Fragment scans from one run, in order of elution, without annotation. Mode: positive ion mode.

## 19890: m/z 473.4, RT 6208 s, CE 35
ProductMz: 455.5,437.5,371.2,399.4,435.2,456.4,342.0,351.3,372.3,340.8,418.2,429.7,339.6,382.4,407.5,417.4,410.2,278.3,441.3,384.1,304.6,374.4,458.7,273.4,311.5,409.4,366.1,329.2
Height: 100.0,56.9,48.6,43.4,38.4,34.9,26.9,26.6,23.3,22.7,21.5,19.5,19.0,18.2,17.9,16.4,14.6,13.6,12.9,12.6,12.5,12.5,12.5,12.4,11.0,11.0,10.7,10.6

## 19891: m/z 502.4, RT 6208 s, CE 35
ProductMz: 454.4,453.3,356.3,355.3
Height: 100.0,10.1,8.1,4.4

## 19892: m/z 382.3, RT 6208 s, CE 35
ProductMz: 336.4,364.4,118.0,247.3,351.4,297.4,346.3
Height: 100.0,87.0,29.4,12.1,5.4,4.9,4.2

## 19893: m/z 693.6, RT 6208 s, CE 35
ProductMz: 521.6,411.4,465.5,467.4,539.1,675.5,595.4,485.3,429.1,559.2,493.5,436.6,644.6,633.6,435.6,439.5,383.6,540.0,657.6,549.6,482.2,630.6,357.2,541.1,560.8,622.9,604.8,457.3
Height: 100.0,65.4,32.8,27.6,24.5,21.7,21.2,20.5,14.0,13.0,12.1,10.8,7.8,7.5,7.4,7.1,6.6,6.3,6.0,5.2,5.1,5.1,5.0,4.8,4.8,4.6,4.6,4.6

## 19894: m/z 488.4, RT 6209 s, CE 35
ProductMz: 472.5,432.3,459.2,441.2,263.3,319.3,365.3,405.4,353.2,262.1,453.3,287.5,321.4,317.4,473.4,204.3,265.1,367.5,381.5,429.6,259.3,325.4,355.1,180.9,264.4,344.3,370.3,336.9
Height: 100.0,50.5,40.4,37.0,34.9,27.2,23.0,21.5,21.4,19.5,19.4,18.1,16.1,15.5,15.4,14.9,14.8,14.7,14.0,13.9,13.3,13.1,13.0,12.0,11.0,10.7,10.5,10.1

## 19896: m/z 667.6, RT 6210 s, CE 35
ProductMz: 496.5,495.5,411.5,412.4,513.1,514.3,429.2,513.7,430.0,608.6
Height: 100.0,96.5,67.8,43.0,30.7,29.5,24.5,5.5,4.8,4.2

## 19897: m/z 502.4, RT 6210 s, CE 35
ProductMz: 454.5,453.4,355.4,356.5
Height: 100.0,16.4,8.6,6.9

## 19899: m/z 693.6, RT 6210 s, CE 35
ProductMz: 411.5,521.7,485.3,467.5,539.0,429.2,465.4,493.4,521.0,595.5,577.2,675.8,505.6,675.1,662.0,605.6,436.3,439.7,395.2,658.5,413.1,519.7,634.4,560.0,494.0,541.4,635.4,633.5
Height: 100.0,92.3,43.7,34.5,30.1,27.8,27.3,26.2,20.2,19.2,19.1,13.2,11.9,11.5,10.9,9.0,8.8,8.6,8.1,7.3,7.1,6.9,6.7,6.4,6.4,6.4,6.3,6.2

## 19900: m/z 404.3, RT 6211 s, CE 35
ProductMz: 166.1,386.2,120.0,358.1,355.3
Height: 100.0,27.7,16.8,11.9,6.7

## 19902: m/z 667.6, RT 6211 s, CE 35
ProductMz: 495.5,496.6,411.4,412.4,513.2,428.9,514.2,430.2,383.3,523.4,535.1,514.8,524.7,429.6,619.6,608.3,536.4
Height: 100.0,72.0,63.0,50.3,42.3,24.8,21.5,8.6,7.8,7.7,6.0,5.5,4.7,4.4,4.3,4.2,4.0

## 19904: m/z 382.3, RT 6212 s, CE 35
ProductMz: 336.3,364.2,118.0,247.2,284.3
Height: 100.0,64.6,26.9,5.6,4.1

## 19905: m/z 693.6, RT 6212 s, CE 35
ProductMz: 411.4,521.6,539.3,595.5,493.6,485.4,429.1,465.5,467.4,675.7,675.0,661.3,604.4,577.6,644.5,505.5,436.4,423.3,439.6,367.3,541.7,511.0,516.3,476.6,592.4,559.7,382.4,572.6
Height: 100.0,90.5,48.7,33.0,24.3,21.4,17.7,16.3,14.4,13.2,13.2,10.3,9.4,8.7,8.4,7.9,7.4,6.7,6.3,6.2,6.0,5.9,5.7,5.6,5.2,5.2,5.1,5.0

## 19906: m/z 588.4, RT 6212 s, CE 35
ProductMz: 453.4,539.4,355.5,570.4,395.8,538.3,439.4
Height: 100.0,15.4,8.6,6.0,4.7,4.5,4.5

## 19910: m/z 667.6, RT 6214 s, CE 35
ProductMz: 496.6,411.5,495.5,412.5,514.3,524.5,429.0,513.0,383.4,430.1,523.7,513.6,650.5,541.2,608.5,542.3,637.5,384.4,605.4,632.5,587.6,519.2,451.9,358.4,635.8
Height: 100.0,98.0,80.9,71.8,38.3,31.2,30.1,26.6,25.0,24.1,22.6,22.2,20.3,19.7,19.6,18.6,11.9,11.5,10.1,9.2,6.3,5.9,5.4,4.5,4.5

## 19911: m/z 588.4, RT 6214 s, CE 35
ProductMz: 453.3,355.2,539.3,552.9,279.9,327.4,571.7,570.9,454.0
Height: 100.0,13.6,12.1,5.7,5.1,4.8,4.7,4.2,4.0

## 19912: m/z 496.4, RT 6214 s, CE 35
ProductMz: 479.4,478.5,379.3,323.2,465.5,351.4,184.0,267.2,380.4,324.4,296.4,447.3,283.2,311.3,173.0,268.3,407.7,295.5,352.6,339.5,378.5,273.3,464.8,242.3,229.0,335.4,173.9,413.9
Height: 100.0,91.6,72.8,71.3,62.9,54.1,47.0,43.7,42.3,28.6,27.6,18.4,18.0,13.6,13.5,13.0,12.8,11.5,11.2,10.3,8.8,8.7,8.7,8.5,8.0,7.5,7.3,7.2

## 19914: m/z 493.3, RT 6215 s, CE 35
ProductMz: 321.3,377.3,293.2,349.2,265.3,475.4,322.3
Height: 100.0,62.2,33.6,27.3,9.9,5.3,4.5

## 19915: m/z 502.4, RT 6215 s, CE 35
ProductMz: 453.4,355.4,327.4
Height: 100.0,12.5,4.0

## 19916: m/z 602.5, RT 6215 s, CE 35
ProductMz: 453.4,355.4
Height: 100.0,8.0

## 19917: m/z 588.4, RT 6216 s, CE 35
ProductMz: 453.4,355.4,299.4,570.6,451.3,557.0,329.4,538.8
Height: 100.0,9.3,7.2,6.1,5.6,4.6,4.4,4.3

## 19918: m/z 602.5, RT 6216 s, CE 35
ProductMz: 453.4,454.4,515.4,585.3,471.1,545.6,356.2,333.3,355.3,527.6,299.4,328.3,433.5,409.6,535.5,300.2
Height: 100.0,95.2,18.4,11.7,10.9,10.7,10.5,9.4,8.0,6.4,5.8,5.4,4.8,4.7,4.5,4.1

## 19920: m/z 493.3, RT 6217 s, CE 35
ProductMz: 321.2,377.4,293.2,349.4,265.3,378.4
Height: 100.0,81.6,30.6,25.9,18.2,5.7

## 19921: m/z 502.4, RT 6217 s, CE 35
ProductMz: 453.4,355.3,327.3
Height: 100.0,16.5,5.9

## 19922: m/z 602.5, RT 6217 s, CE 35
ProductMz: 453.3,355.3,327.2
Height: 100.0,5.7,4.4

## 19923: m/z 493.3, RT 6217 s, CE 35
ProductMz: 323.3,379.4,322.4,378.5,321.5,436.4,463.4,267.3,477.6,351.4,295.3,350.7,464.1,293.2,407.3,435.5,294.3,467.6,411.2,480.3,468.6,281.2,466.4,313.3,229.1,349.5,476.7,345.4
Height: 100.0,95.6,43.9,38.4,23.9,19.1,16.7,16.4,16.0,15.9,14.4,13.5,13.0,10.7,10.6,8.2,8.0,7.6,6.7,6.6,6.5,6.4,6.3,5.6,5.0,4.7,4.5,4.5

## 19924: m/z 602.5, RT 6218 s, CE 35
ProductMz: 453.4,454.5,515.4,585.6,355.3,470.8,459.3,554.3,545.7,328.4,327.1
Height: 100.0,54.7,17.7,13.6,8.2,8.1,7.6,5.6,4.9,4.3,4.0

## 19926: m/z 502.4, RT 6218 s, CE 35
ProductMz: 453.3,355.4,327.3
Height: 100.0,15.8,5.3

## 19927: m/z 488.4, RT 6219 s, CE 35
ProductMz: 453.4,471.2,470.3,439.3,327.4,457.2
Height: 100.0,27.5,21.3,7.4,5.2,4.4

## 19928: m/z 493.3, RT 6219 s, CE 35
ProductMz: 323.4,436.5,379.3,322.3,466.5,437.4,321.6,351.4,435.2,480.2,293.4,477.3,284.9,267.2,463.1,408.3,423.2,407.6,378.4,294.5,377.4,173.0,449.1,350.3,481.5,205.3,352.4
Height: 100.0,51.3,36.5,35.0,26.4,23.5,20.2,17.2,15.5,14.9,13.6,11.5,11.1,9.2,8.9,7.0,6.9,6.7,6.5,6.4,6.2,5.5,5.3,4.7,4.6,4.5,4.5

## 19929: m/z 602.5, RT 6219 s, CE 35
ProductMz: 453.5,355.3,327.3
Height: 100.0,7.3,6.4

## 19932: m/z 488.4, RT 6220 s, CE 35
ProductMz: 453.4,471.3,470.3,439.4,438.8,411.5,288.3
Height: 100.0,28.9,10.1,9.4,6.6,5.9,4.8

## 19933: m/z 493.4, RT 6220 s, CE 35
ProductMz: 379.4,323.3,322.3,436.5,466.4,480.4,378.4,295.3,321.3,435.6,294.3,477.5,437.4,350.4,351.3,377.4,265.1,349.3,293.2,266.4,439.4,449.5,422.4,467.6,267.4,393.3,427.3,421.1
Height: 100.0,97.5,60.2,55.6,39.5,29.3,27.6,27.2,26.9,22.2,22.0,20.7,20.7,19.4,18.7,12.6,11.1,9.7,9.1,8.5,8.3,8.2,7.9,7.8,7.3,7.2,6.7,5.2

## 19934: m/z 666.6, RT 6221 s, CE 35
ProductMz: 607.4,648.4,635.2,536.4,578.6,649.2,494.7,630.5,617.1,635.9,322.4,523.4,634.5,538.6,603.4,396.3,368.5,621.4,363.0,537.3,350.0,434.3,519.6,381.3,533.5,620.4,497.3,283.8
Height: 100.0,39.9,27.2,18.8,18.5,17.6,17.4,14.7,13.8,13.1,11.6,10.9,9.7,8.4,8.4,8.1,8.1,7.9,7.9,7.6,6.7,6.6,6.6,6.3,6.3,6.2,6.2,6.1

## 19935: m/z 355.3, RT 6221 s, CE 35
ProductMz: 211.1,137.1,337.3,109.0,267.2,210.5,193.3,123.1,110.9,209.3,281.1,261.5
Height: 100.0,16.8,14.2,13.6,12.3,10.3,10.2,9.8,6.0,5.3,4.5,4.2

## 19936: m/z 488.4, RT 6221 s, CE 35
ProductMz: 472.6,327.4,447.4,343.1,307.3,429.4,174.1,440.8,345.3,292.4,433.3,220.2,375.2,407.5,473.5,423.3,402.7,317.0,404.4,385.4,444.6,453.5,458.1,350.6,446.4,434.4,206.2,475.4
Height: 100.0,28.2,27.6,23.6,22.7,22.6,22.4,21.2,20.9,20.4,20.3,19.5,19.1,18.8,18.8,18.8,18.0,15.8,15.6,15.3,15.2,14.9,14.6,14.5,14.3,14.1,12.2,12.1

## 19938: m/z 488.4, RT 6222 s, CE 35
ProductMz: 453.4,471.2,470.3,299.3,355.4
Height: 100.0,43.8,5.4,5.4,5.2

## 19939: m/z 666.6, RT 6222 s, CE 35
ProductMz: 607.5,578.4,648.6,606.9,635.2,580.7,523.4,630.8,438.3,522.3,447.3,536.5,546.6,548.2,649.5,493.1,550.2,617.6,591.5,589.0,524.4,631.5,547.4,538.6,636.0,616.8,349.2,587.1
Height: 100.0,33.9,27.5,22.9,18.3,15.3,14.1,13.8,10.4,9.6,8.6,8.6,8.4,7.8,7.7,7.4,7.2,6.3,6.2,6.2,5.9,5.7,5.7,5.3,5.1,5.0,4.9,4.9

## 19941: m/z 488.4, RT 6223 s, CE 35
ProductMz: 455.6,472.4,459.7,473.1,357.5,441.1,210.8,423.2,401.1,262.5,447.4,425.0,458.8,399.1,416.5,329.2,387.0,353.5,341.0,413.3,360.3,454.9,327.3,348.3,431.6,415.3,317.3,376.5
Height: 100.0,66.6,56.3,45.6,40.0,36.7,34.8,34.8,29.6,26.3,24.8,20.9,18.7,14.7,12.8,12.5,12.0,11.4,11.4,10.3,10.2,9.6,9.4,9.4,8.4,8.2,8.0,7.7

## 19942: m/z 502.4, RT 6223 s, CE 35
ProductMz: 455.4,437.4,473.0,454.7,357.4,486.2,487.7,487.0,173.2,355.0,170.6,339.2,229.1
Height: 100.0,77.5,30.4,29.7,13.6,12.3,8.8,8.4,6.5,6.0,5.8,5.6,5.5

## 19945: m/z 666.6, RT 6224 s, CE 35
ProductMz: 607.4,649.6,617.6,536.4,578.6,635.4,648.6,478.3,411.4,581.3,468.5,620.7,379.1,548.4,630.3,538.8,549.3,603.3,580.0,622.6,293.5,538.1,523.1,522.2,366.5,599.2,625.5,639.2
Height: 100.0,43.1,38.2,37.8,36.4,27.3,24.5,16.3,11.9,10.1,10.0,9.8,9.8,9.2,9.2,8.8,8.5,8.4,8.0,8.0,7.9,7.4,7.2,6.5,6.1,5.9,5.9,5.8

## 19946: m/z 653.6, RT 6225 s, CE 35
ProductMz: 635.7,383.5,621.4,407.2,617.6,579.3,604.3,301.2,622.4,553.8,389.4,260.9,215.1,563.7,582.9,481.4,634.9,265.2,339.4,537.3,565.6,403.3,247.3,579.9,475.7,287.1,356.2,202.1
Height: 100.0,56.7,20.9,19.1,18.6,17.3,16.2,15.1,14.6,13.4,13.1,12.5,12.2,12.0,12.0,11.8,11.4,10.5,10.0,9.2,9.0,8.6,8.4,8.3,8.3,8.1,7.8,7.3

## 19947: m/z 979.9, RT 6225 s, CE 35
ProductMz: 695.7,836.0,909.3
Height: 100.0,99.3,5.4

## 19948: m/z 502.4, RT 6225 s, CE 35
ProductMz: 455.5,437.4,454.7,473.0,339.4,356.2,487.0,459.2,453.2,389.3,441.3,485.4,468.4,355.1
Height: 100.0,83.7,50.0,39.6,28.4,11.7,9.6,7.7,6.2,5.4,4.6,4.5,4.1,4.0

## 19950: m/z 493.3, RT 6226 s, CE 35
ProductMz: 321.3,436.5,377.3,466.3,322.4,480.3,293.3,378.3,435.7,422.4,265.2,407.4,467.3,349.4,477.4,294.2,266.3
Height: 100.0,93.0,62.4,50.4,35.5,30.6,22.1,21.5,19.4,18.0,14.2,13.1,10.4,9.2,6.9,5.6,5.0

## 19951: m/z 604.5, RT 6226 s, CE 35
ProductMz: 455.5,437.4,454.4,473.0,517.3,453.5,489.4,516.2,487.3,586.3,555.3,500.4,339.5,585.3,333.3,335.5,569.5,442.4,327.4,560.6,554.3,488.5,357.5,469.3,546.4,301.2,545.4,537.5
Height: 100.0,63.0,44.6,28.4,22.1,15.6,12.7,10.2,9.9,8.7,8.7,8.3,7.5,7.3,6.9,6.9,6.4,6.3,5.8,5.4,5.2,5.1,5.0,5.0,4.9,4.7,4.6,4.3

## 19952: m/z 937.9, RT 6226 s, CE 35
ProductMz: 417.2,920.5,919.4,435.1,430.9,449.3,821.7,345.1,823.4,464.7,879.7,905.6,811.4,519.4,669.1,685.4,777.7,373.3,901.8,581.4,928.8,755.5,722.9,445.3,875.7,465.5,841.2,310.3
Height: 100.0,84.3,59.5,46.4,35.8,24.8,21.3,21.0,19.4,17.9,17.7,17.5,17.3,17.3,15.8,15.3,14.3,13.8,13.7,12.6,12.2,12.1,12.0,11.6,11.4,10.6,10.6,9.9

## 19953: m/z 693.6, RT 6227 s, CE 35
ProductMz: 521.5,522.6,467.5,663.4,465.5,411.4,466.5,468.6,540.2,485.5,538.9,412.6,539.5,676.5,430.2,429.1,486.4,562.6,439.2,607.2,484.5,561.1,677.2,493.6,494.5,645.6,507.1,483.6
Height: 100.0,94.2,75.8,74.4,67.1,49.0,39.8,39.7,27.1,26.8,20.0,18.2,13.6,12.5,12.0,11.6,9.8,7.2,7.0,6.2,6.0,5.9,5.5,5.5,4.9,4.8,4.7,4.6

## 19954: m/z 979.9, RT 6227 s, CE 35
ProductMz: 695.8,835.8
Height: 100.0,89.1

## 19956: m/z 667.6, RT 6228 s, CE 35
ProductMz: 523.5,383.5,541.3,597.5,401.1,540.7,457.4
Height: 100.0,51.5,22.6,14.6,13.5,12.9,11.5

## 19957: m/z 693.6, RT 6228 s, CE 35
ProductMz: 521.6,663.4,465.5,522.7,467.5,468.5,539.2,411.4,466.6,540.3,412.4,484.9,213.1,429.1,486.2,483.5,645.6,676.6,579.1,659.0,439.4,431.0,637.5,677.6,457.3,664.1,507.2
Height: 100.0,64.3,63.0,58.9,54.9,38.1,31.9,30.4,26.7,25.1,17.4,10.7,9.7,9.2,9.2,9.2,7.4,7.0,5.4,4.7,4.6,4.6,4.6,4.4,4.3,4.1,4.1

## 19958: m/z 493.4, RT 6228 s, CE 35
ProductMz: 436.4,321.3,466.4,377.4,480.5,322.3,378.2,407.4,435.6,422.5,293.3,265.3,477.4,467.4,421.5
Height: 100.0,95.3,62.2,56.2,31.7,27.8,20.6,16.6,12.7,12.3,10.9,10.2,7.9,6.3,4.9

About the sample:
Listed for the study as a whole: food metagenome, blank sample
Instrument: LTQ-FT (Thermo Fisher Scientific)
This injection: food: Cheese (Parmesan); organism: food metagenome
Study: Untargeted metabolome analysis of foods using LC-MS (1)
